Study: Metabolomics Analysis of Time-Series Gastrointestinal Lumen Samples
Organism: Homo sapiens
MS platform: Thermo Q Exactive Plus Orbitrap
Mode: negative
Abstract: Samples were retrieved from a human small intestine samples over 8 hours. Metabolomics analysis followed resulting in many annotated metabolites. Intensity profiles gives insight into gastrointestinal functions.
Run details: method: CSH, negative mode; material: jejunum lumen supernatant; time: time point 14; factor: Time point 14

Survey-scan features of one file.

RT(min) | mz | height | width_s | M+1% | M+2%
2.06 | 375.274 | 1.1e5 | 3 | - | -
2.06 | 236.970 | 1.0e5 | 5 | - | -
2.07 | 358.945 | 1.3e5 | 5 | - | -
2.07 | 212.127 | 9.0e5 | 4 | - | -
2.07 | 157.122 | 3.3e5 | 21 | - | -
2.07 | 336.908 | 1.4e5 | 8 | - | -
2.08 | 633.508 | 6.6e5 | 3 | 41 | -
2.08 | 715.531 | 4.0e5 | 3 | - | -
2.08 | 431.237 | 2.9e5 | 3 | - | -
2.08 | 735.537 | 1.2e5 | 2 | - | -
2.09 | 139.005 | 5.8e5 | 4 | - | -
2.09 | 419.277 | 4.2e5 | 3 | - | -
2.09 | 463.326 | 2.9e5 | 2 | - | -
2.09 | 304.208 | 2.7e5 | 3 | - | -
2.09 | 390.263 | 1.0e5 | 3 | - | -
2.09 | 212.092 | 3.6e5 | 15 | - | -
2.09 | 414.446 | 2.3e5 | 3 | - | -
2.09 | 202.986 | 2.2e5 | 17 | - | -
2.09 | 418.912 | 1.2e5 | 10 | - | -
2.09 | 427.266 | 1.1e5 | 3 | - | -
2.09 | 304.212 | 1.0e5 | 3 | - | -
2.10 | 246.980 | 2.4e5 | 3 | - | -
2.10 | 599.505 | 2.4e5 | 3 | - | -
2.10 | 279.223 | 1.3e5 | 4 | - | -
2.11 | 437.289 | 9.7e5 | 3 | 30 | -
2.11 | 301.216 | 8.6e5 | 6 | 25 | -
2.11 | 401.266 | 3.4e5 | 4 | - | -
2.11 | 335.219 | 3.0e5 | 3 | - | -
2.11 | 143.106 | 2.1e5 | 2 | - | -
2.11 | 477.249 | 1.2e5 | 4 | - | -
2.12 | 441.196 | 2.2e5 | 3 | - | -
2.12 | 423.273 | 1.4e5 | 2 | - | -
2.13 | 396.929 | 1.7e5 | 14 | - | -
2.14 | 232.978 | 3.6e5 | 5 | - | -
2.14 | 210.930 | 5.0e5 | 4 | - | -
2.14 | 292.890 | 2.8e5 | 4 | - | -
2.14 | 142.977 | 2.6e5 | 4 | - | -
2.14 | 691.367 | 2.1e5 | 3 | 54 | -
2.14 | 262.020 | 1.3e5 | 4 | - | -
2.15 | 208.933 | 9.9e5 | 4 | - | -
2.15 | 286.911 | 4.3e5 | 3 | - | -
2.15 | 234.919 | 2.7e5 | 4 | - | -
2.15 | 288.908 | 2.0e5 | 3 | - | -
2.15 | 233.923 | 1.9e5 | 4 | - | -
2.15 | 353.086 | 1.8e5 | 3 | - | -
2.15 | 116.971 | 1.3e5 | 3 | - | -
2.16 | 173.956 | 4.0e5 | 4 | - | -
2.16 | 310.901 | 1.8e5 | 5 | - | -
2.16 | 202.944 | 1.8e5 | 3 | - | -
2.16 | 124.967 | 1.5e5 | 5 | - | -
2.16 | 393.283 | 1.4e5 | 8 | - | -
2.16 | 209.933 | 1.1e5 | 3 | - | -
2.16 | 227.200 | 1.1e5 | 5 | - | -
2.16 | 352.928 | 1.1e5 | 4 | - | -
2.17 | 368.245 | 3.2e5 | 12 | - | -
2.17 | 215.003 | 2.5e5 | 5 | - | -
2.17 | 155.945 | 2.2e5 | 4 | - | -
2.17 | 144.973 | 1.3e5 | 3 | - | -
2.17 | 220.019 | 1.2e5 | 4 | - | -
2.17 | 201.024 | 1.0e5 | 9 | - | -
2.17 | 401.266 | 3.7e5 | 3 | - | -
2.17 | 469.264 | 1.7e5 | 3 | - | -
2.17 | 370.242 | 1.2e5 | 3 | - | -
2.17 | 236.970 | 1.1e5 | 4 | - | -
2.17 | 419.254 | 1.0e5 | 3 | - | -
2.18 | 331.266 | 7.4e5 | 16 | 22 | -
2.18 | 184.042 | 3.1e5 | 13 | - | -
2.18 | 156.996 | 2.3e5 | 18 | - | -
2.18 | 664.379 | 2.1e5 | 2 | - | -
2.18 | 166.031 | 1.9e5 | 12 | - | -
2.18 | 226.089 | 1.2e5 | 5 | - | -
2.19 | 212.127 | 9.8e5 | 3 | - | -
2.19 | 568.360 | 3.9e5 | 3 | - | -
2.19 | 561.377 | 3.3e5 | 4 | - | -
2.19 | 142.019 | 2.7e5 | 12 | - | -
2.19 | 135.034 | 2.1e5 | 8 | - | -
2.19 | 218.005 | 1.7e5 | 5 | - | -
2.19 | 379.265 | 1.6e5 | 3 | - | -
2.20 | 139.005 | 5.7e5 | 4 | - | -
2.20 | 127.000 | 3.5e5 | 20 | - | -
2.20 | 244.063 | 2.9e5 | 20 | - | -
2.20 | 299.005 | 2.5e5 | 2 | - | -
2.20 | 282.251 | 2.2e5 | 6 | - | -
2.20 | 279.224 | 1.2e5 | 2 | - | -
2.20 | 390.233 | 1.0e5 | 4 | - | -
2.21 | 156.011 | 7.1e5 | 32 | - | -
2.21 | 414.451 | 2.5e5 | 3 | - | -
2.21 | 146.023 | 1.2e5 | 5 | - | -
2.21 | 358.945 | 1.1e5 | 8 | - | -
2.21 | 377.271 | 8.6e5 | 5 | 16 | -
2.21 | 715.530 | 7.3e5 | 3 | 50 | -
2.21 | 463.292 | 5.9e5 | 4 | 22 | 44
2.21 | 419.277 | 3.8e5 | 4 | - | -
2.21 | 358.150 | 3.3e5 | 5 | - | -
2.21 | 473.321 | 2.9e5 | 2 | - | -
2.21 | 212.055 | 2.9e5 | 12 | - | -
2.21 | 505.373 | 2.6e5 | 4 | - | -
2.21 | 325.183 | 2.4e5 | 2 | - | -
2.22 | 659.523 | 5.5e5 | 2 | 48 | -
2.22 | 463.326 | 3.5e5 | 4 | - | -
2.22 | 234.974 | 3.4e5 | 13 | - | -
2.22 | 387.250 | 2.8e5 | 3 | - | -
2.22 | 311.167 | 2.7e5 | 2 | - | -
2.22 | 714.534 | 1.3e5 | 3 | - | -
2.22 | 279.241 | 1.2e5 | 3 | - | -
2.23 | 293.174 | 5.0e5 | 5 | - | -
2.23 | 403.231 | 2.9e5 | 2 | - | -
2.23 | 401.235 | 2.9e5 | 3 | - | -
2.23 | 406.321 | 2.4e5 | 2 | - | -
2.23 | 198.058 | 2.0e5 | 6 | - | -
2.23 | 212.048 | 1.7e5 | 6 | - | -
2.23 | 148.111 | 1.3e5 | 9 | - | -
2.23 | 562.310 | 1.1e5 | 3 | - | -
2.23 | 314.926 | 3.3e5 | 19 | - | -
2.23 | 171.101 | 2.9e5 | 9 | - | -
2.24 | 369.239 | 5.9e5 | 21 | - | -
2.24 | 374.893 | 2.1e5 | 6 | - | -
2.24 | 393.294 | 1.5e5 | 8 | - | -
2.24 | 159.974 | 1.3e5 | 3 | - | -
2.24 | 215.009 | 1.2e5 | 10 | - | -
2.24 | 276.942 | 1.1e5 | 7 | - | -
2.26 | 377.245 | 9.7e5 | 3 | 24 | 30
2.26 | 212.058 | 6.2e5 | 27 | - | -
2.26 | 387.274 | 3.1e5 | 3 | - | -
2.26 | 155.945 | 3.0e5 | 5 | - | -
2.26 | 142.977 | 2.7e5 | 4 | - | -
2.26 | 292.890 | 2.6e5 | 4 | - | -
2.26 | 254.960 | 2.7e5 | 12 | - | -
2.26 | 353.087 | 1.7e5 | 4 | - | -
2.26 | 123.900 | 1.0e5 | 4 | - | -
2.27 | 173.956 | 3.8e5 | 6 | - | -
2.27 | 232.978 | 3.4e5 | 5 | - | -
2.27 | 310.901 | 2.2e5 | 5 | - | -
2.27 | 202.944 | 1.8e5 | 4 | - | -
2.27 | 144.973 | 1.6e5 | 3 | - | -
2.27 | 171.138 | 1.4e5 | 3 | - | -
2.27 | 223.019 | 1.3e5 | 9 | - | -
2.28 | 210.930 | 4.4e5 | 5 | - | -
2.28 | 335.076 | 3.2e5 | 5 | - | -
2.28 | 292.945 | 2.0e5 | 7 | - | -
2.28 | 262.020 | 1.3e5 | 4 | - | -
2.29 | 208.933 | 1.1e6 | 5 | - | -
2.29 | 212.134 | 6.8e5 | 5 | - | -
2.29 | 286.911 | 6.0e5 | 4 | - | -
2.29 | 215.003 | 2.6e5 | 4 | - | -
2.29 | 233.923 | 2.0e5 | 4 | - | -
2.29 | 414.886 | 1.6e5 | 7 | - | -
2.29 | 469.264 | 1.6e5 | 4 | - | -
2.29 | 116.971 | 1.6e5 | 4 | - | -
2.29 | 213.020 | 1.5e5 | 19 | - | -
2.29 | 116.927 | 1.5e5 | 5 | - | -
2.29 | 214.065 | 1.3e5 | 3 | - | -
2.29 | 288.908 | 2.2e5 | 4 | - | -
2.29 | 691.368 | 1.8e5 | 4 | - | -
2.29 | 209.933 | 1.5e5 | 3 | - | -
2.29 | 124.967 | 1.4e5 | 5 | - | -
2.30 | 156.942 | 2.6e5 | 7 | - | -
2.31 | 283.263 | 5.2e5 | 16 | - | -
2.31 | 505.374 | 2.7e5 | 2 | - | -
2.31 | 253.216 | 1.8e5 | 2 | - | -
2.31 | 199.169 | 1.0e5 | 2 | - | -
2.31 | 609.507 | 6.6e5 | 2 | - | -
2.31 | 356.214 | 3.7e5 | 2 | - | -
2.32 | 176.948 | 7.2e5 | 3 | - | -
2.32 | 413.221 | 6.4e5 | 5 | - | -
2.32 | 317.249 | 5.4e5 | 2 | - | -
2.33 | 293.174 | 5.0e5 | 5 | - | -
2.34 | 315.253 | 9.1e5 | 3 | - | -
2.34 | 440.282 | 6.2e5 | 6 | - | -
2.34 | 127.868 | 5.6e5 | 3 | - | -
2.35 | 609.438 | 6.7e5 | 4 | - | -
2.35 | 431.192 | 3.4e5 | 6 | - | -
2.35 | 463.293 | 5.4e5 | 5 | - | -
2.35 | 127.870 | 2.9e5 | 3 | - | -
2.36 | 313.190 | 9.0e5 | 6 | - | -
2.37 | 305.247 | 1.0e6 | 2 | - | -
2.37 | 141.000 | 9.6e5 | 6 | - | -
2.39 | 377.245 | 6.6e5 | 3 | - | -
2.40 | 283.263 | 5.3e5 | 9 | - | -
2.40 | 176.948 | 4.7e5 | 10 | - | -
2.40 | 369.239 | 4.2e5 | 9 | - | -
2.40 | 155.000 | 3.4e5 | 9 | - | -
2.40 | 212.092 | 3.2e5 | 6 | - | -
2.41 | 335.076 | 3.7e5 | 7 | - | -
2.41 | 691.368 | 2.6e5 | 2 | - | -
2.41 | 280.235 | 1.6e5 | 6 | - | -
2.41 | 163.111 | 1.6e5 | 7 | - | -
2.42 | 413.289 | 4.0e5 | 9 | 28 | -
2.42 | 166.031 | 1.7e5 | 6 | - | -
2.42 | 463.326 | 1.6e5 | 7 | - | -
2.42 | 284.267 | 1.2e5 | 2 | - | -
2.42 | 116.024 | 1.2e5 | 3 | - | -
2.42 | 127.000 | 3.4e5 | 7 | - | -
2.42 | 292.890 | 2.8e5 | 6 | - | -
2.42 | 233.923 | 2.3e5 | 6 | - | -
2.42 | 325.183 | 1.5e5 | 3 | - | -
2.42 | 418.912 | 1.0e5 | 5 | - | -
2.43 | 331.266 | 5.4e5 | 8 | - | -
2.43 | 137.026 | 4.1e5 | 7 | - | -
2.43 | 254.960 | 2.6e5 | 7 | - | -
2.43 | 311.167 | 2.0e5 | 6 | - | -
2.43 | 353.086 | 1.7e5 | 6 | - | -
2.43 | 202.944 | 1.6e5 | 6 | - | -
2.43 | 336.963 | 1.1e5 | 5 | - | -
2.44 | 314.926 | 2.6e5 | 6 | - | -
2.44 | 155.945 | 2.6e5 | 7 | - | -
2.44 | 469.264 | 1.7e5 | 4 | - | -
2.44 | 218.005 | 1.2e5 | 7 | - | -
2.45 | 212.020 | 8.6e5 | 2 | - | -
2.45 | 142.977 | 2.6e5 | 7 | - | -
2.45 | 374.893 | 1.7e5 | 6 | - | -
2.45 | 210.058 | 1.6e5 | 5 | - | -
2.45 | 118.028 | 1.1e5 | 3 | - | -
2.45 | 199.169 | 9.9e4 | 5 | - | -
2.45 | 210.930 | 5.3e5 | 7 | - | -
2.45 | 157.122 | 2.8e5 | 9 | - | -
2.45 | 116.971 | 2.1e5 | 5 | - | -
2.45 | 124.967 | 1.7e5 | 4 | - | -
2.45 | 299.005 | 1.2e5 | 5 | - | -
2.45 | 336.909 | 1.1e5 | 5 | - | -
2.45 | 445.220 | 1.1e5 | 4 | - | -
2.45 | 114.935 | 1.0e5 | 5 | - | -
2.45 | 358.945 | 1.0e5 | 5 | - | -
2.46 | 286.911 | 5.2e5 | 7 | - | -
2.46 | 205.158 | 2.3e5 | 7 | - | -
2.46 | 135.034 | 2.0e5 | 8 | - | -
2.46 | 414.886 | 1.5e5 | 3 | - | -
2.46 | 144.973 | 1.4e5 | 6 | - | -
2.46 | 297.152 | 1.1e5 | 3 | - | -
2.47 | 173.956 | 4.0e5 | 7 | - | -
2.47 | 215.003 | 3.3e5 | 7 | - | -
2.47 | 156.942 | 2.5e5 | 8 | - | -
2.47 | 244.063 | 2.1e5 | 7 | - | -
2.47 | 292.945 | 1.8e5 | 4 | - | -
2.47 | 246.980 | 1.6e5 | 7 | - | -
2.47 | 116.927 | 1.3e5 | 7 | - | -
2.47 | 396.929 | 1.3e5 | 5 | - | -
2.47 | 141.981 | 1.1e5 | 4 | - | -
2.48 | 232.978 | 3.7e5 | 7 | - | -
2.48 | 234.920 | 2.9e5 | 6 | - | -
2.48 | 310.901 | 2.7e5 | 6 | - | -
2.48 | 142.019 | 2.5e5 | 7 | - | -
2.48 | 288.908 | 2.4e5 | 6 | - | -
2.48 | 262.020 | 1.7e5 | 5 | - | -
2.48 | 202.986 | 1.6e5 | 6 | - | -
2.48 | 223.019 | 1.2e5 | 5 | - | -
2.48 | 253.216 | 1.2e5 | 3 | - | -
2.48 | 220.019 | 1.1e5 | 7 | - | -
2.48 | 209.933 | 1.5e5 | 3 | - | -
2.49 | 212.058 | 5.3e5 | 6 | - | -
2.49 | 139.005 | 3.2e5 | 3 | - | -
2.49 | 159.974 | 1.1e5 | 2 | - | -
2.49 | 213.022 | 1.1e5 | 4 | - | -
2.50 | 184.042 | 2.6e5 | 8 | - | -
2.50 | 198.058 | 1.8e5 | 7 | - | -
2.50 | 148.112 | 1.4e5 | 2 | - | -
2.51 | 377.271 | 3.7e5 | 9 | - | -
2.51 | 211.226 | 2.2e5 | 3 | - | -
2.51 | 171.101 | 2.1e5 | 7 | - | -
2.51 | 505.374 | 1.5e5 | 4 | - | -
2.51 | 455.212 | 8.9e5 | 4 | - | -
2.51 | 365.230 | 4.0e5 | 2 | - | -
2.51 | 358.150 | 2.2e5 | 4 | - | -
2.52 | 212.020 | 7.5e5 | 3 | - | -
2.52 | 345.260 | 5.7e5 | 2 | - | -
2.52 | 339.205 | 5.7e5 | 2 | - | -
2.52 | 457.208 | 3.5e5 | 2 | - | -
2.52 | 445.253 | 7.9e5 | 3 | - | -
2.52 | 419.282 | 5.3e5 | 2 | - | -
2.52 | 350.238 | 5.0e5 | 2 | - | -
2.64 | 439.236 | 3.1e5 | 3 | - | -
2.64 | 691.396 | 1.1e6 | 2 | - | -
2.64 | 214.079 | 9.0e5 | 6 | - | -
2.64 | 208.933 | 6.3e5 | 3 | - | -
2.64 | 693.394 | 3.9e5 | 1 | - | -
2.64 | 198.058 | 2.8e5 | 2 | - | -
2.64 | 156.996 | 2.7e5 | 4 | - | -
2.64 | 403.242 | 2.7e5 | 2 | - | -
2.64 | 431.238 | 2.5e5 | 2 | - | -
2.64 | 135.034 | 2.4e5 | 5 | - | -
2.64 | 141.018 | 1.1e5 | 3 | - | -
2.64 | 218.005 | 9.8e4 | 3 | - | -
2.65 | 369.239 | 5.7e5 | 4 | - | -
2.65 | 210.930 | 3.3e5 | 2 | - | -
2.65 | 157.122 | 3.2e5 | 4 | - | -
2.65 | 142.019 | 2.6e5 | 6 | - | -
2.65 | 173.956 | 2.5e5 | 2 | - | -
2.65 | 282.341 | 2.5e5 | 2 | - | -
2.65 | 234.920 | 1.2e5 | 2 | - | -
2.66 | 375.274 | 9.4e5 | 3 | 33 | -
2.66 | 232.923 | 6.2e5 | 3 | - | -
2.66 | 212.058 | 5.4e5 | 12 | - | -
2.66 | 205.158 | 2.5e5 | 4 | - | -
2.66 | 232.978 | 2.2e5 | 2 | - | -
2.66 | 335.076 | 2.1e5 | 3 | - | -
2.66 | 210.058 | 2.0e5 | 3 | - | -
2.66 | 212.133 | 8.1e5 | 3 | - | -
2.66 | 174.952 | 6.8e5 | 4 | - | -
2.66 | 212.089 | 6.1e5 | 5 | - | -
2.66 | 137.026 | 3.3e5 | 3 | - | -
2.66 | 163.111 | 1.6e5 | 3 | - | -
2.66 | 469.264 | 9.8e4 | 2 | - | -
2.67 | 155.000 | 3.1e5 | 6 | - | -
2.67 | 292.891 | 1.5e5 | 2 | - | -
2.68 | 141.000 | 8.1e5 | 6 | - | -
2.68 | 358.149 | 3.8e5 | 3 | - | -
2.68 | 171.101 | 2.7e5 | 3 | - | -
2.68 | 413.289 | 1.9e5 | 1 | - | -
2.68 | 166.031 | 1.1e5 | 3 | - | -
2.69 | 378.274 | 3.2e5 | 1 | - | -
2.70 | 212.092 | 4.0e5 | 4 | - | -
2.70 | 403.282 | 2.1e5 | 2 | - | -
2.70 | 304.208 | 4.5e5 | 5 | - | -
2.70 | 282.243 | 1.9e5 | 3 | - | -
2.72 | 412.983 | 9.9e5 | 3 | - | -
2.72 | 293.175 | 7.5e5 | 4 | - | -
2.72 | 659.523 | 3.1e5 | 4 | - | -
2.72 | 336.962 | 2.0e5 | 5 | - | -
2.73 | 311.167 | 3.6e5 | 5 | - | -
2.74 | 127.000 | 5.2e5 | 8 | - | -
2.74 | 202.986 | 2.1e5 | 10 | - | -
2.74 | 304.235 | 3.7e5 | 5 | - | -
2.75 | 421.293 | 2.3e5 | 2 | - | -
2.76 | 163.111 | 2.3e5 | 7 | - | -
2.76 | 506.375 | 2.2e5 | 1 | - | -
2.76 | 166.031 | 1.8e5 | 4 | - | -
2.77 | 368.246 | 3.5e5 | 6 | - | -
2.77 | 525.377 | 2.3e5 | 1 | - | -
2.77 | 212.096 | 2.2e5 | 4 | - | -
2.77 | 198.058 | 2.1e5 | 6 | - | -
2.77 | 284.266 | 1.9e5 | 3 | - | -
2.77 | 213.020 | 1.5e5 | 4 | - | -
2.77 | 370.242 | 1.5e5 | 2 | - | -
2.78 | 232.923 | 8.6e5 | 4 | - | -
2.78 | 174.952 | 6.7e5 | 5 | - | -
2.78 | 210.930 | 3.3e5 | 3 | - | -
2.78 | 639.268 | 3.1e5 | 2 | - | -
2.78 | 171.101 | 2.7e5 | 4 | - | -
2.78 | 234.920 | 2.6e5 | 3 | - | -
2.78 | 116.325 | 2.4e5 | 2 | - | -
2.78 | 335.076 | 2.4e5 | 2 | - | -
2.78 | 469.264 | 2.1e5 | 3 | - | -
2.78 | 155.945 | 1.9e5 | 4 | - | -
2.78 | 547.306 | 1.6e5 | 1 | - | -
2.78 | 211.226 | 1.6e5 | 3 | - | -
2.78 | 455.212 | 1.5e5 | 2 | - | -
2.78 | 116.927 | 1.4e5 | 2 | - | -
2.78 | 246.980 | 1.3e5 | 4 | - | -
2.78 | 197.047 | 1.2e5 | 1 | - | -
2.78 | 116.971 | 1.2e5 | 2 | - | -
2.78 | 208.933 | 6.7e5 | 3 | - | -
2.78 | 215.003 | 2.5e5 | 3 | - | -
2.78 | 286.911 | 2.2e5 | 2 | - | -
2.78 | 292.890 | 2.2e5 | 4 | - | -
2.78 | 171.137 | 1.5e5 | 3 | - | -
2.78 | 142.977 | 1.4e5 | 3 | - | -
2.78 | 233.923 | 1.4e5 | 2 | - | -
2.79 | 176.948 | 3.4e5 | 4 | - | -
2.79 | 137.026 | 3.0e5 | 4 | - | -
2.79 | 232.978 | 2.3e5 | 4 | - | -
2.79 | 135.034 | 2.2e5 | 2 | - | -
2.79 | 156.942 | 2.1e5 | 3 | - | -
2.79 | 310.901 | 2.1e5 | 3 | - | -
2.80 | 212.089 | 5.4e5 | 6 | - | -
2.80 | 418.911 | 1.3e5 | 1 | - | -
2.81 | 378.274 | 2.1e5 | 2 | - | -
2.81 | 298.129 | 2.1e5 | 1 | - | -
2.81 | 223.019 | 1.6e5 | 5 | - | -
2.81 | 139.005 | 6.8e5 | 2 | - | -
2.81 | 234.974 | 5.1e5 | 13 | - | -
2.81 | 396.928 | 2.9e5 | 2 | - | -
2.82 | 254.960 | 5.5e5 | 4 | - | -
2.82 | 304.207 | 4.3e5 | 4 | - | -
2.83 | 304.213 | 4.1e5 | 4 | - | -
2.83 | 611.524 | 2.5e5 | 4 | - | -
2.83 | 506.376 | 2.3e5 | 5 | - | -
2.83 | 417.644 | 1.0e6 | 4 | - | -
2.83 | 711.575 | 8.8e5 | 2 | - | -
2.83 | 314.927 | 6.4e5 | 7 | - | -
2.83 | 433.253 | 5.5e5 | 2 | - | -
2.84 | 141.000 | 9.4e5 | 25 | - | -
2.84 | 395.264 | 6.3e5 | 4 | - | -
2.84 | 402.278 | 3.2e5 | 3 | - | -
2.85 | 281.335 | 1.7e5 | 4 | - | -
2.86 | 365.235 | 8.3e5 | 3 | - | -
2.87 | 156.011 | 7.9e5 | 37 | - | -
2.87 | 367.230 | 7.1e5 | 2 | - | -
2.87 | 358.149 | 4.3e5 | 5 | - | -
2.87 | 337.235 | 3.2e5 | 4 | - | -
2.87 | 379.231 | 3.4e5 | 2 | - | -
2.87 | 377.235 | 3.0e5 | 4 | - | -
2.87 | 449.311 | 2.6e5 | 1 | - | -
2.87 | 137.026 | 2.5e5 | 2 | - | -
2.87 | 210.058 | 2.2e5 | 6 | - | -
2.87 | 246.980 | 2.0e5 | 2 | - | -
2.88 | 212.127 | 7.2e5 | 1 | - | -
2.88 | 295.263 | 2.9e5 | 2 | - | -
2.88 | 135.034 | 2.5e5 | 7 | - | -
2.90 | 242.175 | 5.9e5 | 3 | - | -
2.90 | 374.893 | 1.6e5 | 18 | - | -
